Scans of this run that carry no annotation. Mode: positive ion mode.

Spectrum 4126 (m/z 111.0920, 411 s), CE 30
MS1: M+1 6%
111.0920 100.0
70.0654 22.2

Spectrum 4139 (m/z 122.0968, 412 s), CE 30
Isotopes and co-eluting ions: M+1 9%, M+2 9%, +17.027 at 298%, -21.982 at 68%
122.0968 100.0
94.0654 1.0

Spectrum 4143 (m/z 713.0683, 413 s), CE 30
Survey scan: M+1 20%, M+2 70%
338.0509 100.0
177.0437 95.3
285.0473 88.0
179.0410 85.4
340.0487 79.0
287.0447 59.4
88.0639 44.6
283.0518 24.2
342.0457 16.3
181.0379 16.2
336.0525 14.4
319.2173 10.6
237.1713 10.4
474.9022 10.3

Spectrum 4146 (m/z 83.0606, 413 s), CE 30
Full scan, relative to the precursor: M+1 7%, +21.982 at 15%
83.0606 100.0
56.0499 2.1

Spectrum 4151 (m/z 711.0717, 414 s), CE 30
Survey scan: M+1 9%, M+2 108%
338.0499 100.0
285.0468 82.0
177.0441 77.5
179.0412 56.0
336.0545 50.0
283.0512 46.7
88.0641 17.9
340.0488 16.8
208.9354 9.6
166.9075 9.6
700.2053 9.6
604.9847 9.2
105.8493 8.5
181.0394 8.4
97.0704 8.2

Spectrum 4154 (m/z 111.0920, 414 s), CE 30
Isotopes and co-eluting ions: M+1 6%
111.0920 100.0
70.0654 22.3

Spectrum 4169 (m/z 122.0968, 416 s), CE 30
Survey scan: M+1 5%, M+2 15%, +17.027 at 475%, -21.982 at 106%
122.0967 100.0
94.0652 0.8

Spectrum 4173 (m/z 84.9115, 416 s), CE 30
84.9115 100.0

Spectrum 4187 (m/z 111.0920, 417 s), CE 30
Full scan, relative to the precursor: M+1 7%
111.0920 100.0
70.0654 22.3

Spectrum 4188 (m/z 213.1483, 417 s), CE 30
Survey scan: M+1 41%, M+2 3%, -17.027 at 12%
195.1151 100.0
196.1213 44.7
151.0919 36.7
194.1089 27.7
152.0980 16.5
150.0855 11.0
141.0008 8.0
151.1248 5.4
158.0276 4.8
166.1364 4.6
213.1475 4.5
167.1425 4.2
152.1311 2.7
95.0493 2.1

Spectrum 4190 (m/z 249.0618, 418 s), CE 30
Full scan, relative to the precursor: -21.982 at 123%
249.0618 100.0
117.9874 2.6
167.9472 0.5

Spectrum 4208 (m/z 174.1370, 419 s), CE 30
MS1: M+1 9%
128.1313 100.0
127.1251 16.5
174.1371 9.7
137.0872 2.6

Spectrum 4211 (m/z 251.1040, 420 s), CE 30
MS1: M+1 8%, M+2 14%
59.0495 100.0
219.0296 77.8
203.5063 74.7
143.4753 64.9
196.5144 63.7
96.4408 52.9
102.2617 49.9

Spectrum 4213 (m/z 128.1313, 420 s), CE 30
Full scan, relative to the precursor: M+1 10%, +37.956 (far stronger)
128.1314 100.0
109.0923 8.1
108.0860 8.1
100.1142 2.7
99.1078 1.0
110.0987 0.9

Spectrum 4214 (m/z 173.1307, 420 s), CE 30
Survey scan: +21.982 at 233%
127.1251 100.0
126.1189 14.0
173.1308 9.6
136.0811 2.1

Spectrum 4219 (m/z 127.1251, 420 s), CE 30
127.1251 100.0
108.0858 9.0
107.0796 5.5
99.1077 3.4
109.0923 2.7
98.1017 0.8
96.0862 0.7
75.0215 0.7
87.9828 0.6

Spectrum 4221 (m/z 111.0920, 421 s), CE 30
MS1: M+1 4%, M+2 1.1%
111.0919 100.0
70.0653 21.9

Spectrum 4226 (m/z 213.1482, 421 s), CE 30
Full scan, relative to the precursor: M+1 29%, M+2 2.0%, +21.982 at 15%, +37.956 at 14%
195.1152 100.0
196.1213 46.8
151.0920 34.1
194.1090 30.2
152.0980 18.6
141.0009 13.8
150.0856 10.8
158.0273 7.5
151.1248 5.4
213.1483 4.0
166.1365 3.9
95.0493 3.5
167.1424 3.3

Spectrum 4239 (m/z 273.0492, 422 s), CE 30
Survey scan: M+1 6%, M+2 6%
273.0484 100.0
72.0746 10.6
243.9448 9.0

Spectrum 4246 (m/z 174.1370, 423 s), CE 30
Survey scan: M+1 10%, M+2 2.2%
128.1313 100.0
127.1251 16.7
174.1378 9.2
137.0870 2.8
157.1110 2.2

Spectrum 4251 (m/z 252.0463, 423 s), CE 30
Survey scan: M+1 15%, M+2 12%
201.4814 100.0
58.7707 87.1

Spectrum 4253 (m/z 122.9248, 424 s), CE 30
53.4224 100.0
96.7692 98.2
54.6282 95.8

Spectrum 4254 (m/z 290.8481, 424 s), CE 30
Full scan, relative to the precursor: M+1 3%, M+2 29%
122.9248 100.0
206.8866 7.5

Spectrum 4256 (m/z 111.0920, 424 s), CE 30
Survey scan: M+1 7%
111.0920 100.0
70.0654 21.1

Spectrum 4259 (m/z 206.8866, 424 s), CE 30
122.9248 100.0

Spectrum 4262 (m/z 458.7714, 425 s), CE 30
122.9249 100.0
206.8866 52.9
290.8480 7.6

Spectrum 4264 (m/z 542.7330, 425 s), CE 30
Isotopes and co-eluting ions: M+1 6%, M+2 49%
122.9249 100.0
206.8866 80.2
290.8481 27.0

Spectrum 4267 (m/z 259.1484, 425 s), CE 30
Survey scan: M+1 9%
200.7155 100.0
99.9210 75.0
61.7929 69.7
139.2980 69.0
137.6900 68.7
99.3346 68.2
70.5758 67.9
217.2780 67.9
110.1990 67.5
99.3506 66.2
200.7374 65.1
143.3878 63.0
58.5877 60.5

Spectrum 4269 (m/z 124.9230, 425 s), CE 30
74.9386 100.0
63.9738 97.0

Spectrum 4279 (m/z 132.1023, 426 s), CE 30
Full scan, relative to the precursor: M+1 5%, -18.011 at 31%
86.0966 100.0

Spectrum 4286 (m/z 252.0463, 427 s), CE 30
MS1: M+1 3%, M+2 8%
129.4491 100.0
50.7285 96.9
77.2506 96.2
50.9809 95.5
60.6089 88.1
69.9291 87.3
85.5077 84.4

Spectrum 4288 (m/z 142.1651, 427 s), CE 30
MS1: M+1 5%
142.1649 100.0
96.0528 84.4
86.0965 77.3
53.9776 15.3

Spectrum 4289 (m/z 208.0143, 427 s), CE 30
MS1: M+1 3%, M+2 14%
208.0142 100.0
149.0604 13.7
123.9281 4.4
58.0656 3.6
51.9291 3.1

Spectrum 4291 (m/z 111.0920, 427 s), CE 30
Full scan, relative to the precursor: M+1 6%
111.0920 100.0
70.0654 22.3

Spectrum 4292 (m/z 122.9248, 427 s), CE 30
103.9934 100.0

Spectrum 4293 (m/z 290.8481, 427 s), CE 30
122.9248 100.0
206.8868 8.5

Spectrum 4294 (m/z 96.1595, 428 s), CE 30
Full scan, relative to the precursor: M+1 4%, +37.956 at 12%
81.0575 100.0
79.0543 25.8
51.8939 18.6

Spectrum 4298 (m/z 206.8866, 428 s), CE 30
122.9248 100.0
200.6988 2.8
165.1132 2.7
73.6318 2.5
203.6186 2.2
85.1994 2.1
61.6471 2.0

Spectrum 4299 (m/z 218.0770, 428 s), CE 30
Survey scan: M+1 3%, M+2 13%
218.0768 100.0
145.0009 7.2
143.9995 4.9
159.0627 3.6

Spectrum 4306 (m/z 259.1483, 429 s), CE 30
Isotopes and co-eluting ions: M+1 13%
98.8706 100.0
65.0565 95.9
184.1553 92.6
59.9005 88.9

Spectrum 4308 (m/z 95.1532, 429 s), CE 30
58.9619 100.0
89.0569 93.2
71.9472 88.9
65.0882 84.5

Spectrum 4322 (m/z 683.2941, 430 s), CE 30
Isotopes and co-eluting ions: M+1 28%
683.2950 100.0
289.0363 12.8
197.1508 3.8
75.9187 2.4
197.1718 2.1
304.1797 1.4
455.8709 1.3
124.1358 1.1

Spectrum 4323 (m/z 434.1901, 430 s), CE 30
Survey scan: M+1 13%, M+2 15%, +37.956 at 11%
434.1902 100.0
169.0978 16.9
201.0705 12.0
288.7231 2.7
389.7662 2.6

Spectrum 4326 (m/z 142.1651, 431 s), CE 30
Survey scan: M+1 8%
86.0967 100.0
126.9911 70.8
96.0536 68.6
65.9339 65.5

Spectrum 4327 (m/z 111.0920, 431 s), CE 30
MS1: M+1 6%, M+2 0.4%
111.0920 100.0
70.0654 21.7

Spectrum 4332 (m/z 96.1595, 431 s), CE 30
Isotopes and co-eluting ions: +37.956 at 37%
81.0577 100.0
79.0543 25.7
80.0496 14.5

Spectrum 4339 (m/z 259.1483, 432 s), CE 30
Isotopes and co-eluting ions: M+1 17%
127.0699 100.0
126.0664 99.5
200.1673 57.4
173.9657 53.4
122.9248 51.9
51.9771 46.5
109.0148 45.2
116.0734 43.8

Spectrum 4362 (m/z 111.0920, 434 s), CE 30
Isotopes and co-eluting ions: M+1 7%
111.0920 100.0
70.0654 20.7

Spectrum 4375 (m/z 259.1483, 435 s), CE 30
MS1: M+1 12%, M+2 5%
200.3564 100.0
96.6119 72.9
165.2521 71.5
80.7631 64.3
89.9405 60.3
97.1671 58.7

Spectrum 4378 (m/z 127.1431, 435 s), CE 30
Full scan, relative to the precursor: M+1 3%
127.1431 100.0
68.1297 17.1
66.1156 6.6

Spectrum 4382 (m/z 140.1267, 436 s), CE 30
140.1272 100.0
112.0952 17.6
99.1000 6.1
61.9181 5.3
63.0213 5.1
126.0525 4.6

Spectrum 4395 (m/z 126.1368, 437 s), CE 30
126.1369 100.0
84.9599 1.2
108.0445 0.7

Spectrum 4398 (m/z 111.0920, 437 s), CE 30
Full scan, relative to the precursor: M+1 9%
111.0920 100.0
70.0654 21.2

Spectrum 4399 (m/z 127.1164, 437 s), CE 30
68.1297 100.0
66.1156 36.5

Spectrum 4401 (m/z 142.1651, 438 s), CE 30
96.0526 100.0
113.9640 58.2
86.0967 52.8
100.9874 24.5

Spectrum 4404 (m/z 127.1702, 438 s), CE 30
127.1431 100.0
127.1714 0.8
127.1208 0.8
127.1662 0.5

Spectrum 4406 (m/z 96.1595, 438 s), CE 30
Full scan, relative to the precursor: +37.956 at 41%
81.0574 100.0
62.0891 92.3
79.0546 51.4
80.0495 15.4

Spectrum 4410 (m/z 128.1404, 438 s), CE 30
69.1330 100.0
68.1297 79.5
67.1189 36.5
66.1156 30.7
69.1269 13.0

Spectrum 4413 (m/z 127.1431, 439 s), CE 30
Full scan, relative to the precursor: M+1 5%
127.1431 100.0
68.1297 19.2
66.1156 6.6
64.1034 1.0

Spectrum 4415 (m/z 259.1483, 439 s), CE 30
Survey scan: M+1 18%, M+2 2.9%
125.6979 100.0
201.1889 96.6
233.9666 79.7

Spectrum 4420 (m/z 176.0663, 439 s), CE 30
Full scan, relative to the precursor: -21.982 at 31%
176.0662 100.0
118.0865 45.3
109.4540 1.9
62.6743 1.8
134.5587 1.7

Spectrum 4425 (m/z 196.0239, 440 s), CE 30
84.0446 100.0
95.0856 81.7
81.0701 72.2

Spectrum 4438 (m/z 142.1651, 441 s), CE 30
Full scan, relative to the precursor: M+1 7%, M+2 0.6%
96.1594 100.0
78.1268 2.6
58.1551 2.0
131.9756 2.0

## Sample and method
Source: Homo sapiens
Instrument: Thermo Q Exactive Plus Orbitrap
Method: HILIC, positive mode
Time: time point 20
Material: jejunum lumen supernatant
Sample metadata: factor: Time point 20
Data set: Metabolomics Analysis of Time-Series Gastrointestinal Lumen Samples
